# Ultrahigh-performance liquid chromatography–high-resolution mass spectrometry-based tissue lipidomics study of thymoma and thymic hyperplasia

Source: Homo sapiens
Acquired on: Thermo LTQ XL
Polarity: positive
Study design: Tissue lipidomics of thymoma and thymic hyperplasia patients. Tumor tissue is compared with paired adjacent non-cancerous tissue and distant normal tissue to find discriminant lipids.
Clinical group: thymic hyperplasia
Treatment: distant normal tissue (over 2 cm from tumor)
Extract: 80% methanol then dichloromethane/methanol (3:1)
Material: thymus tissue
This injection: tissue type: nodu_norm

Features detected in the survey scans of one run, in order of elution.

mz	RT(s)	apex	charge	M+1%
198.268	686	8.1e3	-	-
338.335	687	5.9e3	1	37
270.207	687	3.4e3	-	-
385.337	687	2.8e3	-	-
296.258	687	2.6e3	-	-
429.393	690	9.7e3	1	31
429.458	690	3.9e3	-	-
429.426	692	4.8e3	-	-
464.372	692	2.6e3	-	-
565.566	693	2.8e4	1	34
610.623	693	2.5e4	1	35
338.320	693	3.5e3	-	-
237.113	693	3.3e3	-	-
209.096	693	2.7e3	-	-
198.269	695	7.7e3	-	-
200.135	695	5.4e3	-	-
716.557	695	3.9e3	1	58
429.450	695	3.8e3	-	-
218.061	695	3.3e3	-	-
800.538	695	3.2e3	-	-
161.071	696	5.1e3	-	-
429.444	696	4.7e3	-	-
192.138	696	3.5e3	-	-
429.367	697	3.6e3	-	-
429.420	698	8.9e3	-	-
146.081	698	2.8e3	-	-
232.049	698	2.7e3	-	-
663.452	698	2.6e3	1	60
384.336	699	1.3e4	1	33
131.117	699	3.6e3	-	-
429.386	700	4.0e3	-	-
429.436	700	3.4e3	-	-
429.415	701	1.4e4	-	-
384.373	701	4.5e3	-	-
385.359	701	3.6e3	-	-
323.175	701	2.9e3	-	-
768.550	702	3.5e3	-	-
730.573	702	2.6e3	-	-
275.278	703	6.2e3	-	-
384.365	703	4.2e3	-	-
113.070	703	3.4e3	-	-
200.137	704	5.5e3	-	-
339.334	704	3.3e3	-	-
286.238	705	3.2e3	-	-
152.071	706	4.4e3	-	-
384.359	708	1.2e4	-	-
429.452	708	4.0e3	-	-
966.266	708	3.0e3	-	-
430.422	708	2.8e3	-	-
429.373	709	4.0e3	-	-
429.393	710	1.0e4	1	27
139.050	710	4.3e3	-	-
429.455	710	4.1e3	-	-
429.366	710	3.1e3	-	-
158.118	710	3.0e3	-	-
168.016	710	2.6e3	-	-
195.123	712	6.5e3	-	-
516.425	712	2.8e3	-	-
385.363	712	2.7e3	-	-
384.326	713	4.9e3	-	-
384.330	714	6.5e3	-	-
196.154	714	2.8e3	-	-
179.064	714	2.7e3	-	-
198.266	715	9.0e3	-	-
200.139	715	5.6e3	-	-
429.443	715	3.7e3	-	-
800.548	716	2.9e3	-	-
772.583	718	3.3e3	-	-
338.336	719	5.4e3	-	-
409.017	719	4.0e3	-	-
144.102	723	8.5e3	-	-
129.102	723	3.1e3	-	-
300.202	723	2.9e3	-	-
314.269	723	2.6e3	-	-
761.652	724	4.0e3	1	53
526.393	724	3.1e3	-	-
966.212	725	3.0e3	-	-
137.071	725	2.6e3	-	-
324.217	726	8.8e3	-	-
200.141	726	5.0e3	-	-
746.604	726	4.9e3	-	-
385.341	726	3.9e3	-	-
338.318	726	3.8e3	1	34
429.433	727	6.1e3	-	-
384.370	727	4.9e3	-	-
181.101	727	3.2e3	-	-
430.396	728	2.8e3	-	-
338.332	732	5.9e3	-	-
152.070	732	5.8e3	-	-
384.376	733	2.9e3	-	-
787.252	734	3.0e3	1	75
781.591	735	8.4e3	-	-
763.215	735	3.6e3	-	-
384.387	735	2.6e3	-	-
384.362	736	8.0e3	-	-
785.664	736	4.1e3	-	-
115.123	737	2.7e4	-	-
786.250	737	4.7e3	-	-
780.588	738	1.6e4	-	-
773.651	739	1.6e4	1	37
384.336	739	1.3e4	-	-
198.267	739	8.3e3	-	-
200.141	739	6.0e3	-	-
429.367	739	3.1e3	-	-
966.172	739	2.8e3	-	-
772.620	740	1.4e4	1	52
123.091	741	5.5e3	-	-
430.398	741	3.3e3	-	-
831.692	741	2.6e3	-	-
139.058	742	2.8e3	-	-
339.335	743	3.3e3	-	-
384.316	743	2.7e3	-	-
429.386	745	3.3e3	-	-
117.138	745	3.1e3	-	-
312.362	745	3.0e3	-	-
384.312	745	2.6e3	-	-
384.367	746	4.2e3	-	-
818.589	748	2.6e3	-	-
139.123	750	2.7e3	-	-
429.433	751	3.5e3	-	-
384.382	751	2.9e3	-	-
384.335	752	9.7e3	-	-
193.974	753	4.2e3	-	-
294.982	753	2.9e3	-	-
429.395	754	1.2e4	-	-
144.065	755	2.7e3	-	-
110.008	756	2.7e3	-	-
429.365	756	2.6e3	-	-
455.419	756	2.6e3	-	-
384.356	757	1.3e4	1	19
430.396	757	3.3e3	-	-
121.123	757	2.9e3	-	-
384.338	758	9.3e3	-	-
221.060	758	5.9e3	-	-
200.138	758	5.4e3	-	-
236.113	758	5.0e3	-	-
151.096	758	3.8e3	-	-
383.399	758	3.8e3	-	-
125.986	760	3.8e4	-	-
283.019	760	3.3e3	-	-
338.319	760	2.9e3	-	-
799.667	761	1.5e4	1	53
338.328	761	6.3e3	-	-
385.339	761	3.5e3	-	-
124.039	761	3.4e3	-	-
307.055	761	2.8e3	-	-
128.070	761	2.6e3	-	-
192.138	761	2.6e3	-	-
200.139	762	4.8e3	-	-
429.375	762	3.9e3	-	-
136.061	762	3.6e3	-	-
800.544	763	3.1e3	-	-
137.071	763	3.1e3	-	-
748.620	764	9.9e3	1	47
429.421	764	7.2e3	-	-
586.539	764	2.9e3	-	-
429.415	768	1.3e4	-	-
662.570	768	6.0e3	1	46
200.139	768	5.0e3	-	-
338.330	768	4.7e3	-	-
385.359	768	3.7e3	-	-
158.118	768	3.5e3	-	-
690.602	769	3.5e3	-	-
232.050	769	3.0e3	-	-
338.320	770	3.1e3	-	-
753.561	770	3.0e3	-	-
339.333	771	2.7e3	-	-
494.528	772	1.0e4	-	-
772.630	772	3.3e3	-	-
152.947	772	2.7e3	-	-
333.334	772	2.6e3	-	-
200.141	773	5.0e3	-	-
429.378	773	5.0e3	-	-
384.337	774	1.1e4	-	-
429.393	774	1.1e4	1	24
385.341	774	5.0e3	-	-
385.362	774	2.7e3	-	-
640.587	775	3.3e4	1	37
198.270	775	7.4e3	-	-
429.434	775	3.3e3	-	-
362.151	776	2.7e3	-	-
429.394	777	1.0e4	-	-
774.636	777	5.2e3	1	56
429.367	777	3.1e3	-	-
617.510	778	9.0e3	1	36
633.484	778	6.3e3	-	-
774.647	778	4.2e3	-	-
160.181	778	4.0e3	-	-
200.145	778	3.7e3	-	-
495.535	778	3.4e3	-	-
526.394	778	3.0e3	-	-
458.438	779	8.0e3	-	-
338.333	779	5.1e3	-	-
495.531	779	4.3e3	-	-
436.349	780	3.5e3	-	-
198.271	781	7.8e3	-	-
256.176	782	3.9e3	-	-
186.149	782	2.8e3	-	-
666.602	785	1.2e4	1	44
384.315	785	2.9e3	-	-
638.571	786	4.3e4	1	29
200.143	786	5.4e3	-	-
152.947	786	2.6e3	-	-
659.500	787	3.7e3	-	-
704.557	787	3.7e3	-	-
151.062	787	3.6e3	-	-
643.526	788	4.5e3	-	-
429.435	788	3.7e3	-	-
338.329	788	3.3e3	-	-
384.369	789	5.8e3	-	-
429.428	789	4.2e3	-	-
102.126	790	8.0e3	-	-
200.145	790	5.2e3	-	-
139.123	790	4.4e3	-	-
102.126	791	9.1e3	-	-
198.272	791	7.5e3	-	-
966.154	791	3.2e3	-	-
156.138	791	2.6e3	-	-
800.577	792	2.9e3	-	-
314.269	792	2.6e3	-	-
384.359	794	1.3e4	-	-
157.133	794	6.5e3	-	-
200.148	794	4.9e3	-	-
780.588	795	9.2e3	-	-
800.584	795	3.1e3	-	-
121.124	795	3.0e3	-	-
181.101	797	3.0e3	-	-
200.152	798	4.1e3	-	-
385.340	798	4.1e3	-	-
578.586	800	1.5e4	1	39
198.268	800	7.3e3	-	-
384.365	800	5.7e3	-	-
429.427	800	4.2e3	-	-
623.643	800	4.0e3	-	-
759.230	800	3.5e3	-	-
384.334	801	1.2e4	-	-
231.117	801	5.0e3	-	-
1109.773	801	3.8e3	1	34
117.146	801	3.5e3	-	-
145.017	801	3.1e3	-	-
385.363	801	3.0e3	-	-
125.071	803	5.1e3	-	-
344.228	803	2.5e3	-	-
1108.772	804	4.9e3	1	67
746.576	804	2.7e3	-	-
198.270	805	7.5e3	-	-
429.430	807	4.0e3	-	-
338.328	807	3.9e3	-	-
139.050	808	4.6e3	-	-
103.122	809	3.4e4	-	-
384.373	810	4.1e3	-	-
429.366	810	2.7e3	-	-
161.107	811	3.1e3	-	-
161.071	812	3.7e3	-	-
664.586	813	2.9e3	1	62
200.142	815	5.2e3	-	-
436.349	815	3.0e3	-	-
125.986	816	3.2e4	-	-
666.602	816	8.4e3	-	-
198.274	817	8.0e3	-	-
429.367	817	2.8e3	-	-
272.938	820	2.6e3	-	-
141.113	821	6.2e3	-	-
102.130	821	4.4e3	-	-
428.337	821	4.1e3	1	38
136.062	821	2.7e3	-	-
639.574	822	9.1e3	-	-
800.566	822	3.2e3	-	-
229.199	823	3.0e3	-	-
385.340	825	5.8e3	-	-
814.715	825	4.0e3	-	-
429.363	825	3.1e3	-	-
384.383	825	2.5e3	-	-
429.396	827	1.9e4	-	-
198.273	828	8.1e3	-	-
200.147	829	7.5e3	-	-
429.367	829	3.1e3	-	-
146.117	829	2.8e3	-	-
813.638	830	3.4e3	-	-
813.617	830	3.3e3	-	-
307.055	830	3.0e3	-	-
816.692	831	1.3e4	-	-
756.588	832	1.2e4	-	-
430.421	832	4.1e3	-	-
401.409	832	4.0e3	-	-
787.698	833	8.0e3	-	-
168.123	833	4.8e3	-	-
115.086	833	2.7e3	-	-
426.320	834	4.0e3	-	-
1046.791	834	3.4e3	-	-
639.638	834	3.1e3	-	-
302.306	834	2.6e3	-	-
647.457	835	2.0e4	-	-
594.581	835	1.6e4	1	44
790.631	835	7.0e3	1	63
429.372	835	5.6e3	-	-
787.599	835	4.4e3	-	-
413.311	835	3.2e3	2	53
387.357	835	2.8e3	-	-
352.321	835	2.8e3	-	-
404.313	835	2.7e3	-	-
811.668	835	2.5e3	-	-
427.389	836	1.8e4	1	24
787.622	836	5.7e3	-	-
787.717	836	5.4e3	-	-
628.601	836	4.3e3	-	-
810.653	836	3.8e3	-	-
787.729	836	3.8e3	-	-
178.159	836	3.3e3	-	-
759.636	836	2.7e3	-	-
174.055	836	2.6e3	-	-
200.144	837	7.2e3	-	-
757.591	837	5.4e3	-	-
384.387	837	3.9e3	-	-
579.589	837	3.8e3	-	-
453.387	837	3.4e3	-	-
430.396	837	3.2e3	-	-
105.069	837	3.0e3	-	-
457.436	838	3.7e4	-	-
767.686	838	2.9e4	-	-
648.460	838	9.9e3	1	20
691.670	838	8.5e3	1	52
857.629	838	6.8e3	1	55
817.649	838	5.1e3	-	-
946.718	838	4.1e3	1	60
788.703	838	3.8e3	-	-
431.383	838	3.2e3	-	-
339.329	838	3.1e3	-	-
384.401	838	2.5e3	-	-
429.415	839	2.0e4	-	-
356.352	839	9.0e3	-	-
809.649	839	7.6e3	-	-
385.359	839	6.2e3	-	-
857.643	839	4.7e3	-	-
800.659	839	4.3e3	-	-
384.306	839	3.8e3	-	-
389.396	839	3.6e3	-	-
472.446	839	3.1e3	-	-
814.663	839	2.8e3	-	-
668.596	839	2.8e3	-	-
338.327	840	6.9e3	-	-
384.313	840	4.7e3	-	-
790.573	840	3.9e3	-	-
429.441	840	3.7e3	-	-
431.418	840	3.4e3	-	-
141.114	840	2.7e3	-	-
338.331	841	1.1e4	1	31
816.646	841	1.0e4	-	-
839.697	841	5.5e3	-	-
384.376	841	5.2e3	-	-
800.567	841	4.6e3	-	-
371.315	841	4.5e3	-	-
752.557	841	3.4e3	-	-
158.117	841	3.3e3	-	-
230.124	841	3.3e3	-	-
384.336	842	2.0e4	-	-
429.377	842	6.1e3	-	-
384.390	842	3.2e3	-	-
787.749	842	3.1e3	-	-
664.586	842	3.0e3	-	-
344.228	842	3.0e3	-	-
760.584	842	2.7e3	-	-
429.371	843	7.8e3	-	-
415.389	843	6.9e3	1	27
471.451	843	3.8e3	-	-
312.363	843	3.5e3	-	-
787.589	843	3.0e3	-	-
298.347	843	2.7e3	-	-
603.588	843	2.6e3	-	-
768.689	844	1.4e4	1	23
198.268	844	1.2e4	-	-
429.427	844	9.1e3	-	-
665.655	844	8.7e3	1	44
384.323	844	7.8e3	-	-
368.425	844	7.3e3	-	-
473.393	844	5.6e3	-	-
966.203	844	4.5e3	-	-
618.377	844	3.5e3	-	-
430.397	844	3.5e3	-	-
840.701	844	3.3e3	-	-
337.329	844	3.1e3	-	-
384.333	845	1.8e4	-	-
445.399	845	4.1e3	-	-
682.598	845	3.8e3	-	-
729.561	845	3.2e3	-	-
836.668	845	3.1e3	-	-
922.289	845	2.9e3	-	-
760.219	845	2.7e3	-	-
295.004	845	2.7e3	-	-
1108.770	845	2.6e3	-	-
642.577	845	2.5e3	-	-
339.333	846	4.6e3	-	-
883.645	846	4.4e3	-	-
458.402	846	3.6e3	-	-
338.322	847	5.5e3	-	-
393.290	847	3.3e3	-	-
107.352	847	3.1e3	-	-
610.183	847	2.7e3	-	-
384.372	848	7.3e3	-	-
436.349	848	3.5e3	-	-
